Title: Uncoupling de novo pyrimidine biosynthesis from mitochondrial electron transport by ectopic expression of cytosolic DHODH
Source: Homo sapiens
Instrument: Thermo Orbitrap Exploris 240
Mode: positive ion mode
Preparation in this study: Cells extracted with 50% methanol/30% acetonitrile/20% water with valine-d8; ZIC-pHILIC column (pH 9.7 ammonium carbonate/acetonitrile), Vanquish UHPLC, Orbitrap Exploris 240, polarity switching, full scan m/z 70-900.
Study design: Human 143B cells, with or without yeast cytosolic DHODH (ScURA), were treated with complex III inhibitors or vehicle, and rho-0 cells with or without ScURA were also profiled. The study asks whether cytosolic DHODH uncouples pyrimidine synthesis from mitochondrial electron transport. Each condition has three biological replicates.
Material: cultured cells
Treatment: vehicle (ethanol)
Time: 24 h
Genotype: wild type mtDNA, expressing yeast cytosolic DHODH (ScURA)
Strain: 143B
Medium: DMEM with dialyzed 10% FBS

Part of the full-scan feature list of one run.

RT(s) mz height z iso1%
43 234.077 1.0e6 - -
47 98.071 2.7e5 - -
48 85.076 7.3e5 - -
48 103.087 3.6e5 - -
48 101.071 9.2e4 - -
50 194.085 6.9e5 - -
55 234.077 1.1e6 - -
57 445.165 9.6e4 - -
59 212.099 7.6e4 - -
60 85.076 4.4e5 - -
60 103.087 2.1e5 - -
60 98.071 1.9e5 - -
65 520.355 6.8e5 1 34
65 532.355 2.2e5 - -
65 385.274 2.0e5 - -
65 578.478 1.7e5 - -
65 884.544 1.6e5 1 67
65 596.489 1.3e5 - -
65 475.297 5.0e5 1 38
65 550.447 4.5e5 1 37
65 568.457 3.7e5 1 33
65 838.560 2.7e5 1 55
65 504.323 2.5e5 - -
65 642.494 1.9e5 - -
65 339.290 1.9e5 - -
65 722.497 1.8e5 2 71
65 646.432 1.6e5 - -
65 602.429 1.5e5 - -
65 273.149 1.4e5 - -
65 788.541 1.3e5 2 73
65 767.026 1.1e5 - -
66 478.178 1.1e6 1 38
66 371.101 7.1e5 1 20
66 81.395 5.6e5 - -
66 554.176 5.5e5 1 44
66 746.484 5.5e5 1 40
66 690.458 5.0e5 1 47
66 628.195 4.4e5 1 57
66 463.131 3.7e5 1 31
66 702.493 3.6e5 1 44
66 494.348 3.4e5 1 28
66 627.216 3.3e5 1 47
66 702.214 2.8e5 1 60
66 708.512 2.6e5 1 52
66 856.586 2.5e5 - -
66 878.577 2.4e5 1 52
66 538.145 2.1e5 1 48
66 113.133 2.0e5 - -
66 637.494 1.8e5 1 55
66 74.940 1.6e5 - -
66 740.523 1.4e5 - -
66 836.544 1.3e5 - -
66 866.589 1.3e5 - -
66 858.601 1.3e5 - -
66 445.120 1.3e5 - -
66 355.070 1.3e5 - -
66 558.403 1.2e5 - -
66 700.235 1.2e5 - -
66 776.233 1.1e5 - -
66 730.491 1.1e5 - -
66 816.572 1.1e5 - -
66 792.526 1.0e5 - -
66 592.542 1.0e5 - -
66 536.390 9.9e4 - -
66 522.416 9.6e4 - -
66 803.054 9.0e4 - -
66 810.529 7.9e4 - -
66 778.232 7.0e4 - -
67 663.454 7.4e5 1 62
67 754.538 5.8e5 1 48
67 744.555 5.5e5 1 48
67 71.086 4.9e5 - -
67 452.337 4.7e5 - -
67 626.216 4.3e5 - -
67 835.605 4.0e5 1 78
67 804.554 3.9e5 1 68
67 706.453 3.9e5 1 54
67 776.581 3.2e5 1 52
67 778.538 3.0e5 1 60
67 297.082 3.0e5 - -
67 480.157 2.9e5 - -
67 672.447 2.9e5 1 39
67 413.266 2.7e5 - -
67 612.164 2.6e5 1 51
67 716.559 2.5e5 - -
67 854.571 2.0e5 1 63
67 536.166 2.0e5 1 48
67 673.528 1.9e5 - -
67 831.573 1.9e5 - -
67 97.821 1.8e5 - -
67 84.397 1.8e5 - -
67 167.034 1.7e5 - -
67 798.565 1.7e5 1 59
67 689.559 1.7e5 - -
67 688.442 1.7e5 - -
67 748.549 1.6e5 - -
67 744.510 1.6e5 2 95
67 684.203 1.6e5 - -
67 655.421 1.5e5 - -
67 716.523 1.5e5 - -
67 546.400 1.5e5 - -
67 365.207 1.5e5 - -
67 89.843 1.5e5 - -
67 412.379 1.4e5 - -
67 774.565 1.4e5 - -
67 798.589 1.4e5 - -
67 826.596 1.3e5 - -
67 664.528 1.3e5 - -
67 764.523 1.2e5 - -
67 473.318 1.2e5 - -
67 502.316 1.2e5 - -
67 514.377 1.2e5 - -
67 464.374 1.1e5 - -
67 814.560 1.0e5 - -
67 614.484 1.0e5 - -
67 590.427 9.7e4 - -
67 760.508 9.5e4 - -
67 512.416 9.4e4 - -
67 480.369 9.2e4 - -
67 646.456 8.7e4 2 108
68 680.480 1.1e6 1 55
68 746.570 9.1e5 1 44
68 678.507 8.5e5 1 41
68 675.544 6.9e5 1 42
68 718.539 6.6e5 1 42
68 744.590 4.9e5 1 50
68 84.286 4.3e5 - -
68 766.575 4.1e5 1 53
68 389.112 3.7e5 - -
68 419.316 2.5e5 - -
68 81.507 2.5e5 - -
68 692.560 2.4e5 - -
68 783.835 2.1e5 - -
68 690.544 2.1e5 - -
68 261.148 2.1e5 - -
68 371.316 1.9e5 - -
68 794.571 1.8e5 1 60
68 768.554 1.7e5 - -
68 784.036 1.7e5 - -
68 824.581 1.6e5 - -
68 184.073 1.6e5 - -
68 822.563 1.6e5 - -
68 678.471 1.5e5 - -
68 784.237 1.5e5 - -
68 86.952 1.5e5 - -
68 810.551 1.4e5 - -
68 790.575 1.4e5 - -
68 729.591 1.4e5 - -
68 750.565 1.2e5 - -
68 561.361 1.2e5 - -
68 81.171 1.1e5 - -
68 78.504 1.1e5 - -
68 634.453 1.1e5 - -
68 78.280 1.1e5 - -
68 820.622 1.1e5 - -
68 452.395 1.1e5 - -
68 463.378 9.2e4 - -
68 812.544 8.1e4 - -
69 718.575 9.2e5 1 45
69 768.591 9.2e5 1 49
69 794.606 6.7e5 1 48
69 610.184 6.7e5 1 50
69 772.586 6.5e5 1 49
69 766.540 3.8e5 - -
69 84.510 3.3e5 - -
69 728.523 2.7e5 1 47
69 770.571 2.2e5 - -
69 380.337 2.2e5 - -
69 424.363 2.2e5 - -
69 772.621 1.5e5 - -
69 796.586 1.5e5 - -
69 724.528 1.5e5 - -
69 576.411 1.4e5 - -
69 558.319 1.3e5 - -
69 488.358 1.2e5 - -
69 458.348 1.2e5 - -
69 532.385 1.1e5 - -
69 752.521 1.1e5 - -
69 526.432 9.9e4 - -
69 800.579 9.8e4 - -
69 391.263 9.7e4 - -
69 87.512 9.3e4 - -
69 860.617 9.1e4 - -
70 650.439 5.1e5 1 42
70 792.591 4.7e5 1 60
70 830.569 3.6e5 - -
70 87.400 2.2e5 - -
70 438.379 1.8e5 - -
70 818.607 1.8e5 1 64
70 692.523 1.8e5 - -
70 742.575 1.4e5 - -
70 790.539 1.3e5 1 71
70 364.342 1.3e5 - -
70 84.621 1.3e5 - -
70 87.176 1.3e5 - -
70 750.544 1.2e5 - -
71 834.601 7.5e5 - -
71 746.606 4.5e5 1 45
71 717.562 1.7e5 - -
71 417.336 1.5e5 - -
